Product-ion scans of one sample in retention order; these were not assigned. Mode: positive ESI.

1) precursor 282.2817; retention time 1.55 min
282.279:100 280.201:10 275.022:7 244.889:7 242.943:7 238.893:7 226.213:8 224.940:7 213.120:7 212.200:7 203.117:7 156.141:9 141.129:7 133.059:7 119.082:6 114.094:7 97.062:6 95.086:7

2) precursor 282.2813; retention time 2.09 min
282.279:100 266.241:6 263.911:6 252.956:6 240.987:6 240.082:6 217.073:6 215.907:6 198.905:7 194.189:6 183.909:7 177.920:6 177.164:6 176.913:7 175.950:6 156.137:10 140.985:8 109.111:6

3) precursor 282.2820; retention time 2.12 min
282.279:100 272.257:5 264.882:5 264.850:5 242.997:6 236.981:7 228.994:6 215.200:6 204.029:6 203.180:6 202.959:5 184.171:5 177.165:6 156.137:10 152.112:6 151.962:7 111.121:9 79.982:6

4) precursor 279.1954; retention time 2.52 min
279.193:100 258.053:24 214.937:23 213.010:24 201.083:22 201.052:22 195.906:23 194.908:22 191.142:22 173.095:25 157.985:21 149.023:25 134.946:23 121.106:23 119.080:28 117.897:26 107.962:23 101.004:31

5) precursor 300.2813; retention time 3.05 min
282.204:56 282.181:63 275.260:51 263.162:100 260.103:51 245.161:64 231.080:74 221.110:53 220.102:55 219.097:91 209.157:63 177.067:53 169.119:92 167.108:88 166.123:56 144.098:77 143.084:55 140.142:77

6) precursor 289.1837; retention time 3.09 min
289.179:100 287.129:9 273.187:8 271.169:21 255.181:5 247.171:11 234.117:8 233.147:6 233.116:40 229.160:12 212.068:6 210.109:7 209.115:12 169.101:6 167.105:8 159.114:6 135.081:8 119.086:7

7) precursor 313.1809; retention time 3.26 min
313.177:100 295.192:6 293.211:7 287.198:8 270.155:7 259.212:7 255.136:6 252.149:7 234.108:6 196.130:6 171.103:8 155.109:9 154.856:6 147.084:7 121.062:6 111.125:7 109.101:11 63.908:6

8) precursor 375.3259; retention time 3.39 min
375.320:82 373.204:17 358.207:7 344.172:6 335.135:6 328.201:7 323.270:7 308.677:6 271.244:37 270.241:100 257.120:6 247.151:6 226.210:8 218.083:6 165.057:6 163.056:6 109.100:6 95.063:8

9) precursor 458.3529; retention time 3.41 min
458.348:100 456.268:10 455.241:14 448.712:8 371.138:9 312.255:12 274.016:8 266.205:11 260.183:7 244.190:100 226.180:8 226.149:8 211.135:8 197.123:9 180.157:8 142.086:7 116.076:8 114.125:11

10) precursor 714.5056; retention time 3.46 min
712.479:100 711.355:52 710.469:32 698.519:63 698.482:35 697.478:46 696.488:36 695.350:32 694.450:36 680.478:54 678.479:83 590.691:31 447.246:34 390.280:36 347.166:34 333.225:30 293.196:32 137.059:34

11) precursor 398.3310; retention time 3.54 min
396.315:13 380.314:12 363.307:22 362.303:45 345.295:16 344.296:23 282.275:13 282.240:40 257.187:16 252.231:13 240.196:14 224.198:12 213.202:18 212.200:100 194.184:11 125.061:14 122.100:14 114.126:14

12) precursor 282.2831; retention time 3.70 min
265.158:60 259.965:56 255.797:56 254.062:60 226.206:52 223.212:56 217.126:52 212.179:53 205.967:58 203.105:100 195.138:56 184.167:90 133.078:56 123.039:60 109.066:71 108.095:52 105.030:58 101.007:72

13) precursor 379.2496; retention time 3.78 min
379.245:100 377.231:15 372.235:8 364.323:28 363.297:10 362.975:8 339.053:7 334.191:10 304.263:9 263.168:9 249.115:9 247.134:8 245.148:9 183.070:8 166.118:10 151.080:8 107.085:8 107.048:10

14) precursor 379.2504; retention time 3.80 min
379.246:100 377.231:11 377.188:8 377.148:4 364.319:33 358.665:4 319.100:4 304.260:6 282.241:9 266.248:5 242.209:18 236.197:4 229.160:4 204.140:4 184.163:5 135.078:4 128.066:4 113.135:4

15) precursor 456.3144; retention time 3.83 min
454.289:100 454.231:32 453.269:25 421.343:22 403.650:21 377.200:21 375.909:22 370.805:24 363.252:22 342.146:21 295.093:22 245.136:23 241.070:20 231.047:20 214.226:20 195.072:20 127.074:21 110.074:22

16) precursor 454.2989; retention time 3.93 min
454.292:100 452.283:33 438.272:7 436.337:7 435.240:10 414.203:8 353.179:12 340.196:8 306.050:7 255.196:9 249.103:7 239.183:7 232.134:7 191.139:7 185.039:7 173.014:7 171.061:7 154.154:7

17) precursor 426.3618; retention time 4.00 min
414.713:5 397.757:4 394.276:6 376.259:4 372.209:4 343.166:4 282.820:5 278.034:4 269.103:5 258.232:5 251.142:4 213.203:12 212.200:100 194.188:10 140.069:5 115.128:4 114.126:4 95.090:4

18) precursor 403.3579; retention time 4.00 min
403.352:19 382.769:9 375.303:9 353.040:11 299.274:20 298.272:100 288.928:10 255.199:9 247.024:8 198.089:10 194.053:9 185.150:9 180.069:11 148.006:10 136.993:13 121.067:11 107.090:9 105.068:10

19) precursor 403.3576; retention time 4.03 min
401.345:8 401.244:11 401.176:5 392.799:6 375.303:11 367.297:5 364.664:6 363.843:8 314.195:6 299.281:36 298.826:6 298.273:100 293.177:6 247.979:6 229.106:6 213.068:5 195.178:5 153.039:6

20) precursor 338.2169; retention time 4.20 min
338.212:100 332.750:3 321.930:4 319.234:4 318.159:4 277.217:4 276.124:3 275.221:6 274.213:6 261.141:3 258.923:4 254.891:4 253.184:4 252.197:4 179.960:4 171.124:4 162.099:4 147.114:4

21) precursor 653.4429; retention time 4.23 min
504.729:8 503.014:8 478.240:7 390.109:7 340.208:12 339.215:23 338.212:100 338.042:8 274.217:16 260.109:6 251.941:8 247.134:7 231.122:7 226.951:7 216.144:7 216.124:7 213.126:7 104.103:7

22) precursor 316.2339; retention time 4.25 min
299.204:5 297.188:5 278.188:5 264.279:6 253.232:11 252.231:100 224.198:7 214.893:5 191.103:8 172.932:5 162.974:5 124.063:5 122.064:17 121.099:5 121.062:5 112.077:5 105.038:18 97.066:5

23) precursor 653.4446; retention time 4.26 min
578.765:5 539.400:5 518.029:5 498.142:6 475.384:5 474.304:5 467.325:5 380.207:5 372.216:5 362.921:6 340.210:16 339.213:40 338.212:100 337.760:5 274.210:10 246.124:5 218.153:6 214.249:5

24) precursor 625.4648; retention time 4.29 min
340.206:9 339.213:30 338.212:100 310.243:5 275.221:4 274.213:10

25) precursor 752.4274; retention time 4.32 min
597.819:9 559.808:8 555.208:8 537.257:8 490.169:8 438.199:18 437.192:100 435.328:8 434.331:11 339.212:20 338.212:92 309.002:9 275.218:8 246.196:9 246.152:8 243.074:8 165.085:8 103.909:10

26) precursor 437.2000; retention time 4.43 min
437.194:100 435.335:9 378.812:12 371.676:8 361.172:13 352.166:9 345.146:9 337.205:10 334.757:10 305.187:12 286.181:9 280.166:9 266.212:9 248.164:10 184.146:12 172.115:10 126.022:9 119.086:10

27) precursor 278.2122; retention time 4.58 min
265.015:74 262.935:62 258.139:69 254.954:77 244.114:69 243.052:58 229.151:100 216.012:60 205.199:75 205.088:83 204.923:57 167.004:80 164.128:71 149.024:66 147.111:66 110.101:60 104.053:66 79.027:62

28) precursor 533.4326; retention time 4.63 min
515.798:8 470.083:9 394.275:8 383.014:10 360.279:9 352.270:9 310.241:9 289.923:8 279.210:21 278.207:100 277.148:9 216.062:9 208.103:7 169.119:10 163.112:8 142.083:8 132.088:7 76.891:8

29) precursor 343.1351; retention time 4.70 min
343.131:100 341.185:7 340.099:7 326.308:6 326.240:7 312.029:6 309.279:7 299.171:12 290.157:7 287.151:6 278.206:8 268.258:6 263.123:7 185.052:6 183.119:7 161.092:6 160.046:8 155.104:6

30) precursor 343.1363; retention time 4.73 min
341.267:49 327.315:54 327.139:47 322.147:42 318.175:47 318.112:43 301.151:55 299.167:100 268.118:46 267.092:45 263.129:41 252.724:43 241.191:63 214.121:45 191.979:47 176.133:46 129.072:46 115.091:46

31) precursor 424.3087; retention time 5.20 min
422.261:38 407.289:39 406.291:66 367.215:33 367.167:44 355.121:56 353.811:36 344.134:48 343.128:100 296.268:36 293.220:33 285.158:93 269.105:33 253.174:40 242.213:42 210.143:47 198.188:48 168.062:48

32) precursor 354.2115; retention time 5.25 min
351.781:22 346.727:20 335.238:19 329.184:20 316.207:25 313.215:21 295.064:19 260.116:20 236.910:20 222.185:19 168.114:19 160.092:20 159.091:100 151.007:22 142.067:19 132.081:30 128.153:25 125.066:25

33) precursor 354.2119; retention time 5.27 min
336.254:11 334.899:9 331.203:8 327.798:11 318.215:9 314.170:8 313.187:11 291.165:10 257.123:8 253.095:8 247.171:8 244.861:8 220.077:9 159.089:100 142.073:11 130.062:10 84.915:9 57.917:8

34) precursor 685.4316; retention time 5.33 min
664.945:6 664.499:6 627.334:9 623.392:6 460.044:6 457.235:6 421.219:6 417.156:7 357.201:8 356.211:10 355.207:31 354.206:100 345.848:6 255.167:7 239.173:6 237.115:6 135.053:7 105.070:7

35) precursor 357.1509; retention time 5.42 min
355.189:55 354.255:60 354.204:49 340.321:60 332.194:41 324.308:41 322.303:54 315.717:41 313.180:100 309.131:41 279.180:45 261.138:45 247.129:55 241.107:47 225.164:43 203.949:43 127.079:57 88.915:41

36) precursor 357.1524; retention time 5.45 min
357.148:100 355.184:15 341.327:12 333.213:8 331.196:6 314.258:7 314.180:13 310.880:8 277.150:6 269.113:6 223.040:8 219.142:6 210.152:7 200.074:9 193.051:7 165.165:7 137.140:7 136.947:7

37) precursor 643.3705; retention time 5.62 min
643.367:6 641.362:13 640.378:23 639.886:13 639.386:14 581.316:8 481.357:7 375.159:13 359.150:8 358.149:24 357.146:100 335.162:13 309.207:7 285.246:6 199.115:8 177.114:7 169.083:6 144.083:6

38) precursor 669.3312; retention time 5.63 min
658.347:7 639.412:7 638.938:7 507.197:8 441.214:7 438.188:8 426.288:7 375.154:7 359.154:11 358.145:24 357.146:100 354.190:7 345.150:7 267.138:7 260.129:9 246.174:8 227.134:7 147.116:7

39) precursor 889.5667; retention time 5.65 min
886.491:100 886.450:72 847.119:71 835.458:71 821.326:69 788.073:72 757.329:89 664.243:71 638.334:75 460.219:74 424.297:66 413.138:75 380.130:89 377.171:69 199.146:84 175.149:74 171.103:66 155.067:67

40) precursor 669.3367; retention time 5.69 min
667.369:9 665.429:13 651.357:8 541.275:7 507.793:8 444.204:8 413.268:7 363.168:7 359.148:8 358.148:21 357.146:100 339.147:9 331.173:7 267.047:7 229.142:7 159.083:9 158.965:8 48.898:9

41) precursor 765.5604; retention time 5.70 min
765.549:100 763.522:10 703.289:6 701.401:5 596.372:4 537.333:5 530.320:4 458.113:5 451.170:5 423.011:5 390.185:5 357.149:8 338.248:6 325.211:6 225.147:5 224.165:4 223.129:4 165.129:5

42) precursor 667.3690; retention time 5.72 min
665.804:7 665.407:11 665.323:14 641.286:7 383.175:7 375.157:7 359.139:12 358.147:17 357.146:100 355.818:8 355.175:12 335.217:9 305.139:8 297.121:8 274.142:8 268.138:10 180.083:8 147.039:9

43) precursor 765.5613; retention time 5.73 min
763.530:100 762.502:68 762.056:39 723.312:30 721.392:33 615.719:34 595.845:29 583.848:29 570.560:34 529.847:45 480.144:28 452.312:28 447.331:28 432.193:27 414.284:28 357.143:34 197.020:32 189.084:30

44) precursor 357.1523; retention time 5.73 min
355.281:35 355.185:47 337.164:36 332.841:32 332.198:100 322.314:43 320.241:39 313.190:90 311.284:32 296.299:34 268.130:39 245.114:34 224.081:35 219.104:38 215.186:33 212.198:39 209.156:32 131.083:46

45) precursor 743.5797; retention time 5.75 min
741.388:19 726.555:57 725.553:85 708.549:31 707.545:100 690.535:44 689.532:48 672.529:30 671.521:39 653.511:25 645.747:24 599.484:26 362.322:23 361.311:20 285.114:19 175.144:23 163.152:25 133.105:19

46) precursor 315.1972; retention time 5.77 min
313.270:33 313.179:100 283.047:35 279.076:33 201.122:48 199.041:59 189.174:39 187.014:51 183.067:36 164.998:38 161.137:39 155.109:75 141.065:33 131.085:38 129.076:41 123.030:41 91.055:35 83.030:35

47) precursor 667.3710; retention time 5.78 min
525.192:4 453.179:4 359.148:7 358.146:25 357.145:100 356.186:5 355.178:21 337.170:7 334.209:6 333.204:7 240.999:4 139.109:4

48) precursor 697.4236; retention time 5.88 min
695.392:30 694.462:33 691.955:30 680.477:34 662.467:43 584.334:100 539.221:39 527.290:29 517.393:40 511.424:29 488.277:38 450.164:30 394.201:29 331.151:47 301.129:31 285.242:46 243.130:35 229.214:32

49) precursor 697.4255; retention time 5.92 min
694.472:16 585.336:80 584.330:100 561.096:27 493.114:18 487.273:21 413.151:15 379.921:13 357.146:30 305.163:12 299.170:16 275.142:18 274.141:22 273.142:12 272.040:13 261.148:16 139.075:15 107.084:16

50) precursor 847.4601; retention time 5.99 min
845.480:52 707.405:40 683.353:44 629.170:45 604.416:43 527.307:47 519.212:38 513.220:40 476.200:43 470.282:47 453.179:38 401.166:40 358.148:42 357.153:100 281.132:40 244.192:40 183.116:41 181.117:45

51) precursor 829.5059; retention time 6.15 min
827.472:31 826.464:29 784.451:39 783.447:100 764.439:26 697.407:31 669.393:28 560.917:28 551.294:26 477.179:29 469.273:37 387.140:29 373.112:27 357.150:42 268.161:26 248.165:87 220.165:39 117.086:26

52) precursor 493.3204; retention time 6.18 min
493.315:100 491.267:9 490.315:15 478.332:10 463.158:9 458.190:9 436.237:10 426.139:9 403.275:9 385.208:9 286.249:9 243.096:11 214.037:9 155.065:10 151.120:11 117.996:12 111.041:8 99.045:9

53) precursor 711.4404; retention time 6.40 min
709.406:35 690.451:22 611.373:21 599.347:38 598.345:100 541.318:20 533.367:32 490.245:21 474.291:19 439.356:27 417.263:29 393.256:26 350.178:19 344.285:24 234.105:21 229.136:20 229.066:19 217.129:19

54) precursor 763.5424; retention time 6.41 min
763.534:100 761.510:28 760.507:12 760.457:10 743.507:16 679.456:10 667.365:14 573.163:9 468.273:14 411.238:10 393.254:14 381.237:9 375.221:12 372.311:12 347.179:9 339.196:9 152.117:11 147.116:11

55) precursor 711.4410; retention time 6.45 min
709.445:4 694.417:4 600.352:4 599.348:35 598.345:100 584.322:5 501.291:7 499.275:5 490.244:4 474.261:4 421.178:5 371.156:6 347.193:4 285.243:4 275.147:13 274.142:12 234.113:11

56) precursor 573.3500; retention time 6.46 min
571.367:81 571.317:65 570.873:40 553.806:40 530.285:41 495.339:40 436.224:39 425.154:49 371.160:100 276.152:49 275.085:47 263.145:46 227.130:43 211.126:47 189.032:44 177.109:42 156.092:38 133.094:39

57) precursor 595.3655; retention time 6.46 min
593.370:55 592.869:60 590.039:77 584.352:100 559.799:61 552.814:51 529.297:60 466.057:79 448.712:56 376.703:69 371.166:80 355.231:53 340.260:55 317.213:61 301.246:51 285.101:59 270.070:49 238.998:63

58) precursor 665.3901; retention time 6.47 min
591.311:10 538.305:11 527.284:11 379.180:10 375.296:9 375.237:11 372.165:33 371.161:100 361.134:9 358.186:11 338.264:13 333.182:12 273.136:11 269.186:9 256.135:10 227.127:10 171.116:8 107.083:9

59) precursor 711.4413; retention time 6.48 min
641.400:5 612.383:7 611.371:6 600.352:8 599.345:53 598.346:100 585.329:5 584.324:14 538.292:5 501.292:6 490.242:5 377.166:6 371.161:10 285.241:7 274.140:14 252.117:4 235.113:5 234.106:6

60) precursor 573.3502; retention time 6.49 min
573.342:100 571.359:14 570.861:10 570.393:9 562.355:8 529.822:10 511.545:8 438.776:9 430.229:8 427.219:9 424.207:9 373.181:9 277.179:9 265.235:8 251.095:8 177.098:9 159.090:9 133.085:10

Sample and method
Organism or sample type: Cyanobacteria
Instrument: maXis
Preparation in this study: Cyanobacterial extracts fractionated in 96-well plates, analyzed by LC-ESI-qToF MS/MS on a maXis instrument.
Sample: method: LC-ESI-qToF MS/MS, maXis
Project: Cyanobacteria
